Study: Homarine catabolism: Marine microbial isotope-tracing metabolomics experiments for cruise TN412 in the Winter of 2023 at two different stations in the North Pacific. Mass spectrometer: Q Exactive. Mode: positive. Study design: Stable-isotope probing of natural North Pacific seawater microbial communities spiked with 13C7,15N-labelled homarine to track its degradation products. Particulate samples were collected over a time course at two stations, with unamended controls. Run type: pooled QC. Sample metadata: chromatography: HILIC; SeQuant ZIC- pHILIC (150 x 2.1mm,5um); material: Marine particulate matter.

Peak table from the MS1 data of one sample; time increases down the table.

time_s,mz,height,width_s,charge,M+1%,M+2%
701,321.106,1.8e5,11,-,-,-
701,236.073,5.9e4,14,-,-,-
701,198.124,5.7e4,10,-,-,-
702,91.055,1.2e5,37,-,-,-
702,363.140,8.7e4,9,-,-,-
702,317.193,4.8e4,10,-,-,-
703,148.043,1.9e5,8,-,-,-
703,95.050,7.1e4,13,-,-,-
706,144.982,1.5e5,248,-,-,-
706,60.058,7.2e4,22,-,-,-
707,88.076,2.8e5,34,-,-,-
707,239.139,2.4e5,224,-,-,-
708,60.065,2.1e5,257,-,-,-
708,95.050,8.0e4,8,-,-,-
708,195.069,6.1e4,10,-,-,-
708,259.008,5.2e4,13,-,-,-
708,102.092,1.5e5,220,-,-,-
709,122.007,4.2e5,49,1,16,-
710,120.066,2.5e5,12,1,6,-
710,140.047,1.1e5,8,-,-,-
710,98.985,1.0e5,12,-,-,-
711,213.052,1.5e5,10,-,-,-
711,239.985,5.4e4,12,-,-,-
712,309.041,3.1e5,170,-,-,-
712,139.016,2.6e5,10,-,-,-
713,152.093,1.9e5,10,-,-,-
713,60.058,6.4e4,7,-,-,-
713,238.988,5.2e4,48,-,-,-
713,85.042,5.1e4,5,-,-,-
713,85.029,4.9e4,8,-,-,-
714,136.064,1.2e5,10,-,-,-
714,154.087,8.4e4,9,-,-,-
715,291.069,3.3e5,11,1,11,-
715,153.090,2.1e5,9,-,-,-
715,131.047,1.6e5,10,-,-,-
715,204.123,1.3e5,11,-,-,-
715,89.055,6.2e4,8,-,-,-
715,210.073,5.9e4,7,-,-,-
715,169.059,5.6e4,11,-,-,-
715,332.083,5.2e4,8,-,-,-
715,134.064,5.0e4,9,-,-,-
716,135.067,1.6e5,12,-,-,-
716,171.077,7.4e4,11,-,-,-
716,95.050,6.5e4,10,-,-,-
716,149.083,6.1e4,8,-,-,-
716,149.071,5.9e4,10,-,-,-
716,88.058,5.4e4,10,-,-,-
719,112.087,1.7e5,4,-,-,-
720,94.546,8.9e4,17,-,-,-
721,133.061,3.1e5,11,-,-,-
721,60.058,6.6e4,6,-,-,-
721,112.062,5.5e4,18,-,-,-
722,216.123,9.1e4,10,-,-,-
723,146.093,2.2e5,9,-,-,-
723,162.929,8.4e4,53,-,-,-
723,219.990,7.9e4,43,-,-,-
723,186.944,2.1e5,58,1,14,15
723,120.973,1.8e5,75,-,-,-
723,237.987,1.4e5,53,-,-,-
723,236.953,6.7e4,42,-,-,-
723,226.937,5.5e4,29,-,-,-
724,312.041,8.5e4,82,-,-,-
724,124.004,7.0e4,66,-,-,-
725,60.058,5.2e4,7,-,-,-
727,244.935,8.3e4,42,-,-,-
728,61.040,2.8e5,63,-,-,-
728,222.953,4.9e4,41,-,-,-
731,245.099,1.3e5,12,2,28,-
731,220.920,9.3e4,29,1,20,-
731,95.050,8.0e4,24,-,-,-
732,149.023,3.1e5,72,1,11,-
732,266.124,1.4e5,10,-,-,-
732,179.997,5.8e4,41,-,-,-
733,365.106,2.4e5,12,1,11,-
733,360.150,2.3e5,12,1,15,-
733,60.058,6.5e4,5,-,-,-
734,94.546,8.7e4,13,-,-,-
734,202.922,5.3e4,60,-,-,-
736,319.114,8.1e4,11,-,-,-
736,241.155,5.6e4,65,-,-,-
737,223.987,5.7e4,55,-,-,-
737,86.061,3.8e5,14,-,-,-
737,88.040,1.1e5,10,-,-,-
738,348.071,2.4e5,14,-,-,-
738,87.045,2.3e5,10,-,-,-
738,103.087,1.2e5,4,-,-,-
738,69.034,5.5e4,8,-,-,-
739,354.052,5.5e4,15,-,-,-
740,94.547,6.7e4,18,-,-,-
743,368.098,8.1e4,110,-,-,-
744,73.077,4.0e5,4,-,-,-
744,122.007,3.8e5,5,-,-,-
744,101.071,2.6e5,4,-,-,-
744,112.087,1.9e5,4,-,-,-
744,140.082,1.6e5,4,-,-,-
744,117.066,1.4e5,4,-,-,-
744,126.066,9.0e4,4,-,-,-
744,137.082,8.5e4,5,-,-,-
744,102.067,8.4e4,5,-,-,-
744,210.097,5.3e4,8,-,-,-
744,154.098,5.1e4,8,-,-,-
746,85.077,1.7e5,5,-,-,-
746,190.071,1.2e5,10,-,-,-
746,137.984,8.0e4,75,-,-,-
746,177.994,7.1e4,10,-,-,-
746,237.018,6.1e4,10,-,-,-
747,216.063,4.1e5,10,-,-,-
747,180.062,1.5e5,11,-,-,-
747,238.045,6.4e4,10,-,-,-
748,238.053,5.2e4,10,-,-,-
749,94.546,9.6e4,20,-,-,-
750,102.055,1.7e5,4,-,-,-
751,93.070,8.8e4,198,-,-,-
752,349.125,8.3e4,11,-,-,-
753,103.087,1.3e5,4,-,-,-
753,60.058,6.0e4,20,-,-,-
755,118.062,1.7e5,9,-,-,-
755,274.069,1.0e5,9,-,-,-
755,168.079,8.6e4,14,-,-,-
755,212.074,7.7e4,43,-,-,-
755,202.071,4.9e4,10,-,-,-
756,229.067,9.4e4,10,-,-,-
756,292.063,5.9e4,12,-,-,-
757,246.156,2.6e5,11,1,12,-
757,365.106,1.5e5,11,-,-,-
757,232.005,1.2e5,14,-,-,-
757,171.077,6.8e4,10,-,-,-
758,211.057,3.5e5,11,-,-,-
758,61.040,3.3e5,28,-,-,-
758,285.145,2.6e5,12,2,37,-
758,88.058,2.6e5,9,-,-,-
758,151.071,2.2e5,9,-,-,-
758,89.055,2.2e5,9,-,-,-
758,152.074,2.1e5,10,-,-,-
758,131.047,2.0e5,9,-,-,-
758,85.042,1.8e5,9,-,-,-
758,252.083,1.7e5,12,1,23,23
758,136.064,1.7e5,10,-,-,-
758,153.071,1.6e5,9,-,-,-
758,152.068,1.4e5,8,-,-,-
758,170.043,1.2e5,6,-,-,-
758,317.084,1.1e5,7,-,-,-
758,398.042,8.8e4,18,-,-,-
758,276.167,6.6e4,9,-,-,-
758,133.060,6.0e4,9,-,-,-
758,249.016,5.7e4,12,-,-,-
758,165.051,5.0e4,13,-,-,-
759,233.039,2.5e5,13,1,14,-
759,135.067,2.2e5,9,-,-,-
759,192.025,1.6e5,10,-,-,-
759,227.034,1.2e5,11,-,-,-
759,80.050,7.8e4,28,-,-,-
759,70.066,7.4e4,46,-,-,-
759,339.065,6.8e4,8,-,-,-
759,270.149,5.3e4,19,-,-,-
760,159.077,3.1e5,10,-,-,-
760,291.029,7.9e4,12,-,-,-
760,250.051,7.5e4,10,-,-,-
760,259.031,6.9e4,9,-,-,-
760,527.159,6.5e4,10,-,-,-
760,213.054,4.9e4,10,-,-,-
761,218.150,8.2e4,8,-,-,-
761,60.058,6.6e4,9,-,-,-
761,198.085,5.3e4,9,-,-,-
762,94.546,8.4e4,10,-,-,-
764,236.113,1.2e5,12,-,-,-
764,95.050,8.7e4,19,-,-,-
765,100.113,9.7e4,60,-,-,-
765,90.526,5.9e4,11,-,-,-
766,363.021,8.4e4,9,1,25,27
766,399.145,5.3e4,16,-,-,-
767,341.052,2.1e5,11,1,10,-
767,217.068,1.3e5,12,-,-,-
767,363.033,6.3e4,11,-,-,-
767,60.058,6.1e4,7,-,-,-
768,341.039,1.9e5,9,1,18,14
768,319.070,6.3e4,10,-,-,-
768,98.061,5.4e4,12,-,-,-
768,219.098,5.4e4,9,-,-,-
768,162.076,4.2e5,9,1,6,-
768,61.040,2.6e5,6,-,-,-
768,88.076,2.5e5,6,-,-,-
768,382.065,9.5e4,12,-,-,-
769,144.066,1.5e5,9,-,-,-
770,116.071,6.0e4,22,-,-,-
771,112.087,3.5e5,3,-,-,-
771,75.056,3.0e5,60,-,-,-
771,97.077,3.0e5,4,-,-,-
771,140.082,3.0e5,4,-,-,-
771,137.082,2.5e5,4,-,-,-
771,117.066,2.2e5,4,-,-,-
771,102.067,1.9e5,5,-,-,-
771,85.077,1.7e5,5,-,-,-
771,87.056,1.5e5,4,-,-,-
771,154.098,1.3e5,3,-,-,-
771,126.066,1.2e5,4,-,-,-
771,128.082,1.2e5,4,-,-,-
771,114.067,1.2e5,4,-,-,-
771,89.072,1.2e5,4,-,-,-
771,152.082,1.1e5,4,-,-,-
